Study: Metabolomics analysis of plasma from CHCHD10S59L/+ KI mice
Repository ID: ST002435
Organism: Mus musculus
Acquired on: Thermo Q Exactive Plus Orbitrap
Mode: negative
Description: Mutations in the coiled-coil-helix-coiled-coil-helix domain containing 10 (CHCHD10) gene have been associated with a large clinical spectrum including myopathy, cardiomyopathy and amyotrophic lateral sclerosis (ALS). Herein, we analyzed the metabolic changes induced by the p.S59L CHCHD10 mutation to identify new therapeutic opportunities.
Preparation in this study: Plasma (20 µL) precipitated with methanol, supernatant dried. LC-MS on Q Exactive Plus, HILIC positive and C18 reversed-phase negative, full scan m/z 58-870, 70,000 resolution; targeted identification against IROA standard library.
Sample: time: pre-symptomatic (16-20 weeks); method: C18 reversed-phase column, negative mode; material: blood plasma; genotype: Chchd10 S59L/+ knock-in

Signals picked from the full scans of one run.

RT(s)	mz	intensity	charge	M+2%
736	441.250	3.1e5	1	-
736	118.926	2.7e5	-	-
737	171.102	5.2e5	-	-
737	249.032	2.4e5	-	-
737	243.947	1.7e5	-	-
738	293.213	8.8e5	1	4
738	256.192	2.8e5	1	-
738	361.200	1.9e5	-	-
738	291.197	4.6e5	-	-
738	403.211	4.3e5	1	-
738	238.932	2.3e5	-	-
739	229.181	3.8e5	1	-
739	359.224	4.0e5	1	-
739	357.208	1.8e5	-	-
739	117.918	9.0e5	-	-
739	192.928	5.2e5	-	-
740	365.141	2.0e5	-	-
740	357.229	7.9e5	-	-
740	295.228	5.1e5	1	-
740	379.211	2.0e5	-	-
740	371.244	8.5e5	1	-
740	393.227	2.4e5	-	-
741	298.157	3.0e5	-	-
741	301.239	5.0e5	-	-
742	118.926	3.1e5	-	-
742	580.257	7.7e5	1	-
742	278.916	2.5e5	-	-
742	297.207	2.3e5	-	-
742	648.245	2.5e5	-	-
743	383.242	4.8e5	1	-
743	215.165	2.4e5	-	-
743	146.997	1.8e5	-	-
743	451.230	1.8e5	-	-
743	503.339	3.2e5	1	-
743	516.280	2.9e5	-	-
743	457.333	7.7e5	1	-
743	393.250	7.2e5	1	-
743	255.197	3.4e5	-	-
743	525.321	3.4e5	1	-
744	117.918	9.6e5	-	-
744	313.182	3.9e5	1	-
744	445.258	6.1e5	1	-
744	340.250	4.9e5	1	-
744	337.239	2.9e5	1	-
744	337.200	2.3e5	-	-
744	513.246	2.3e5	-	-
744	381.169	2.1e5	-	-
744	330.221	2.1e5	-	-
745	344.281	5.9e5	-	-
745	375.177	3.8e5	1	-
745	310.239	3.0e5	1	-
745	270.216	3.0e5	-	-
746	257.212	2.7e5	-	-
747	453.188	4.0e5	1	-
747	555.216	3.3e5	1	-
747	260.917	2.2e5	-	-
747	385.200	1.1e6	1	-
747	291.161	5.6e5	-	-
747	118.926	3.0e5	-	-
748	176.960	1.8e5	-	-
748	323.223	3.4e5	1	-
749	267.197	5.6e5	1	-
750	483.306	2.5e5	1	-
750	389.270	2.1e5	1	-
750	312.255	3.4e5	1	-
750	309.102	2.2e5	-	-
750	283.192	1.8e5	-	-
750	132.922	9.2e5	-	-
750	393.227	7.9e5	1	-
750	339.216	5.0e5	-	-
751	461.214	2.5e5	1	-
751	501.302	2.3e5	1	-
751	554.311	1.9e5	-	-
751	146.960	5.5e5	-	-
752	516.280	1.1e6	-	-
752	117.918	1.0e6	-	-
752	644.243	4.5e5	-	-
752	445.150	4.5e5	-	-
752	786.236	3.3e5	-	-
752	712.231	3.1e5	-	-
752	513.137	2.6e5	-	-
752	223.110	2.0e5	-	-
753	718.248	8.6e5	1	-
753	243.160	2.3e5	-	-
753	645.248	1.7e5	-	-
753	118.926	3.0e5	-	-
753	443.302	2.3e5	1	-
753	407.203	2.1e5	-	-
753	517.283	4.5e5	1	-
754	255.197	2.0e5	-	-
754	780.219	1.8e5	-	-
754	281.213	2.1e5	-	-
754	787.239	1.7e5	-	-
754	431.203	8.2e5	1	-
754	297.207	3.1e5	1	-
755	267.197	6.3e5	1	-
755	499.191	3.1e5	1	-
755	425.186	2.4e5	1	-
755	493.174	1.7e5	-	-
755	582.342	4.3e5	1	-
755	429.188	3.6e5	-	-
755	118.926	2.8e5	-	-
755	337.239	2.2e5	-	-
755	362.204	2.0e5	-	-
756	117.918	9.7e5	-	-
756	385.260	9.3e5	1	-
756	407.242	2.1e5	1	-
756	261.044	2.8e5	-	-
756	335.060	6.1e5	-	-
756	540.332	2.7e5	-	-
757	355.250	2.2e5	1	-
758	117.918	1.1e6	-	-
758	118.926	3.2e5	-	-
758	361.200	8.8e5	-	-
758	115.907	1.9e5	-	-
759	114.933	6.2e5	-	-
759	279.128	2.7e5	-	-
759	115.932	2.0e5	-	-
759	304.914	5.1e5	-	-
759	90.932	4.0e5	-	-
759	304.084	3.7e5	-	-
759	648.245	3.1e5	1	-
759	508.877	2.3e5	-	-
759	306.920	2.3e5	-	-
759	687.278	2.0e5	-	-
760	117.918	1.1e6	-	-
760	619.290	1.1e6	-	-
760	580.257	9.5e5	1	-
760	317.213	5.7e5	1	-
760	566.278	2.1e5	1	-
760	545.277	3.1e5	-	-
760	315.197	1.8e5	-	-
760	499.294	3.6e5	-	-
760	339.216	2.4e5	-	-
760	255.197	2.2e5	1	-
761	333.205	5.4e5	1	-
761	311.185	3.8e5	1	-
761	118.926	3.3e5	-	-
761	145.923	2.3e5	-	-
761	100.932	4.2e5	-	-
761	341.213	3.6e5	1	-
761	315.254	3.4e5	1	-
762	469.365	3.9e5	1	-
762	588.899	3.5e5	-	-
763	437.292	3.0e5	1	-
763	576.865	2.0e5	-	-
764	117.918	1.1e6	-	-
764	118.926	3.7e5	-	-
765	117.918	1.1e6	-	-
765	321.205	4.5e5	1	-
765	337.200	1.8e5	-	-
765	269.213	9.2e5	1	-
765	479.203	4.9e5	-	-
765	586.316	2.7e5	-	-
765	547.191	2.0e5	1	-
765	653.150	1.8e5	1	-
766	114.989	2.1e5	-	-
766	315.057	6.7e5	-	-
766	661.446	6.4e5	1	-
766	591.179	5.3e5	1	-
766	301.218	4.5e5	1	-
766	419.154	4.4e5	1	25
766	317.054	4.4e5	-	-
766	585.162	3.3e5	1	-
766	100.925	3.2e5	-	-
766	639.464	2.9e5	1	-
766	355.205	2.7e5	-	-
766	459.146	1.9e5	-	-
766	402.151	1.9e5	-	-
766	685.445	1.7e5	1	-
766	449.186	7.0e5	1	-
766	517.174	5.3e5	1	-
766	377.187	4.1e5	1	31
766	659.166	2.4e5	-	-
766	729.434	2.4e5	1	-
766	255.197	3.1e5	1	-
767	271.228	1.1e6	1	-
767	117.918	9.8e5	-	-
767	373.177	2.1e5	-	-
768	305.189	3.9e5	1	33
768	229.181	2.1e5	1	-
768	562.316	1.9e5	1	-
768	339.216	1.8e5	-	-
768	620.293	3.6e5	-	-
768	459.274	1.0e6	1	-
768	527.261	3.3e5	1	-
769	311.202	1.7e5	-	-
769	114.933	5.8e5	-	-
769	281.143	4.3e5	-	-
769	385.260	6.5e5	1	-
769	580.288	3.2e5	1	-
769	118.926	2.8e5	-	-
769	277.004	2.6e5	1	-
769	481.365	1.9e5	1	-
769	407.242	1.8e5	-	-
770	656.886	1.8e5	-	-
770	117.918	1.0e6	-	-
770	455.317	9.4e5	1	-
770	582.882	5.1e5	-	-
770	545.276	2.5e5	-	-
770	249.964	2.0e5	-	-
770	483.381	2.0e5	1	-
771	520.911	5.3e5	-	-
772	433.219	3.0e5	-	-
772	431.203	2.8e5	1	-
772	365.231	6.7e5	1	-
772	380.109	3.1e5	1	-
772	523.305	2.6e5	1	-
772	397.113	2.1e5	-	-
772	501.323	1.9e5	1	-
773	561.271	2.4e5	1	-
773	314.234	2.1e5	-	-
773	363.216	7.4e5	1	-
773	283.228	3.4e5	1	-
773	328.099	1.9e5	-	-
774	299.096	4.3e5	-	-
774	285.244	6.4e5	1	-
774	118.926	3.1e5	-	-
775	339.216	1.9e5	-	-
775	271.228	9.2e5	1	-
775	475.307	4.2e5	1	-
775	429.301	4.2e5	1	-
775	332.116	2.2e5	1	-
775	497.290	1.9e5	-	-
775	117.918	1.0e6	-	-
775	185.118	3.6e5	-	-
776	269.213	9.3e5	1	-
776	345.244	8.9e5	1	-
776	337.200	2.0e5	-	-
776	235.170	1.9e5	-	-
776	556.326	7.2e5	1	-
776	378.242	4.2e5	-	-
776	118.926	3.7e5	-	-
776	389.232	3.2e5	1	-
777	530.280	8.4e5	1	-
777	654.304	4.9e5	1	-
777	399.276	4.6e5	1	-
777	362.941	2.7e5	-	-
777	722.291	2.1e5	1	-
777	209.094	1.9e5	-	-
777	117.918	1.1e6	-	-
777	483.381	4.2e5	1	-
778	545.277	5.1e5	1	9
778	630.304	2.9e5	1	-
779	118.926	3.5e5	-	-
779	500.269	3.8e5	1	-
779	385.260	2.8e5	-	-
780	317.952	1.8e5	-	-
780	514.894	7.0e5	-	-
780	293.213	2.4e5	1	-
780	342.873	1.8e5	-	-
781	321.148	5.3e5	1	-
781	650.869	2.9e5	1	-
781	209.085	2.2e5	-	-
781	446.907	9.6e5	-	-
781	396.891	3.9e5	1	-
781	440.890	3.3e5	-	-
781	595.290	2.2e5	-	-
781	246.887	1.7e5	-	-
781	452.924	8.6e5	-	-
781	328.904	3.6e5	-	-
782	343.228	4.4e5	1	-
782	372.902	2.9e5	-	-
783	178.948	3.1e5	-	-
783	317.213	4.0e5	1	-
783	100.925	3.5e5	-	-
783	117.918	1.2e6	-	-
783	478.295	1.8e5	1	-
783	325.200	2.3e5	-	-
783	279.164	2.3e5	1	-
784	674.291	6.1e5	1	13
784	175.959	4.5e5	-	-
784	524.279	1.8e5	1	-
784	271.228	4.4e5	1	-
784	284.224	4.1e5	-	-
784	489.176	3.1e5	-	-
784	742.279	2.8e5	1	-
785	335.221	6.6e5	1	-
785	345.244	4.3e5	1	-
785	568.363	1.7e5	-	-
785	403.208	2.3e5	1	-
785	321.244	3.7e5	1	-
786	298.247	2.3e5	-	-
786	421.189	8.8e5	1	-
786	528.287	1.7e5	-	-
787	297.244	1.0e6	-	-
788	367.247	3.1e5	-	-
788	300.263	3.1e5	-	-
788	700.307	7.7e5	-	-
788	184.915	3.6e5	-	-
788	694.290	1.8e5	-	-
789	117.918	1.2e6	-	-
789	114.989	2.0e5	-	-
789	279.128	1.9e5	-	-
789	680.319	4.0e5	-	-
789	421.258	3.4e5	-	-
789	554.303	2.4e5	1	34
790	146.960	4.6e5	-	-
790	333.221	6.3e5	-	-
790	355.197	3.5e5	-	-
790	768.294	3.2e5	-	-
790	337.200	2.9e5	-	-
790	701.310	2.8e5	1	-
790	657.323	2.5e5	1	-
790	504.310	2.2e5	-	-
791	319.228	2.4e5	-	-
791	341.213	3.1e5	-	-
792	243.197	3.5e5	-	-
793	487.292	1.2e6	1	6
793	476.279	8.4e5	1	-
793	592.267	2.4e5	1	-
793	594.303	2.7e5	-	-
794	526.316	1.2e6	1	6
794	500.279	1.1e6	1	6
794	413.292	4.5e5	1	-
794	514.285	2.8e5	-	-
794	568.267	2.0e5	1	-
794	499.294	6.1e5	-	-
794	118.926	4.4e5	-	-
794	536.296	2.2e5	-	-
794	453.302	1.9e5	1	-
794	146.960	5.4e5	-	-
794	273.186	1.9e5	1	-
794	443.350	4.7e5	1	-
794	198.931	3.7e5	-	-
795	363.216	1.8e5	-	-
795	132.922	1.2e6	-	-
795	295.228	8.6e5	1	-
795	407.281	7.7e5	1	-
795	457.333	4.8e5	1	-
795	465.215	3.4e5	-	-
795	566.278	3.3e5	1	-
795	193.090	2.8e5	-	-
795	342.172	1.0e6	1	-
795	249.150	3.7e5	-	-
795	114.989	1.8e5	-	-
796	347.260	6.2e5	1	-
796	114.933	7.5e5	-	-
796	118.926	4.1e5	-	-
796	294.954	2.6e5	-	-
796	712.406	2.4e5	1	-
797	117.924	4.4e5	-	-
797	325.170	1.9e5	-	-
797	748.307	8.1e5	1	-
797	552.310	2.6e5	1	-
797	792.295	2.6e5	1	-
797	415.271	1.9e5	1	-
797	358.261	1.7e5	-	-
798	816.295	2.7e5	1	-
798	724.307	7.9e5	1	-
798	681.323	7.4e5	-	-
798	351.203	4.8e5	1	-
798	209.085	2.8e5	-	-
798	602.303	2.3e5	-	-
798	444.973	1.9e5	-	-
798	525.321	1.9e5	-	-
798	224.129	3.4e5	-	-
799	145.050	5.2e5	-	-
799	528.309	4.3e5	-	-
799	503.340	1.7e5	1	-
799	634.325	6.1e5	-	-
799	578.303	3.2e5	1	47
799	660.262	2.3e5	-	-
799	313.112	2.0e5	-	-
799	342.114	1.9e5	-	-
800	117.918	9.4e5	-	-
800	701.310	7.4e5	-	-
800	636.262	7.2e5	-	-
800	615.341	2.8e5	-	-
800	769.298	2.7e5	-	-
800	496.275	3.4e5	1	-
800	674.278	1.8e5	-	-
800	556.300	3.5e5	-	-
800	519.252	2.6e5	-	-
800	554.303	1.1e6	-	-
800	567.340	8.2e5	-	-
800	252.074	2.9e5	-	-
800	718.292	1.8e5	-	-
801	650.278	7.4e5	-	-
801	512.270	4.5e5	-	-
801	118.926	3.3e5	-	-
801	555.306	3.2e5	-	-
801	415.271	3.1e5	-	-
801	637.265	2.8e5	1	-
802	702.313	2.5e5	-	-
802	513.273	1.7e5	-	-
802	622.291	2.5e5	-	-
802	511.292	7.7e5	1	-
802	535.292	6.9e5	1	-
802	694.290	6.5e5	1	-
802	398.230	6.4e5	-	-
802	437.291	4.0e5	-	-
802	488.296	3.9e5	-	-
802	651.280	3.4e5	-	-
802	279.233	2.1e5	-	-
803	256.156	3.7e5	-	-
803	297.244	9.3e5	1	-
803	506.334	2.6e5	-	-
804	89.023	1.1e6	-	-
804	768.294	7.9e5	-	-
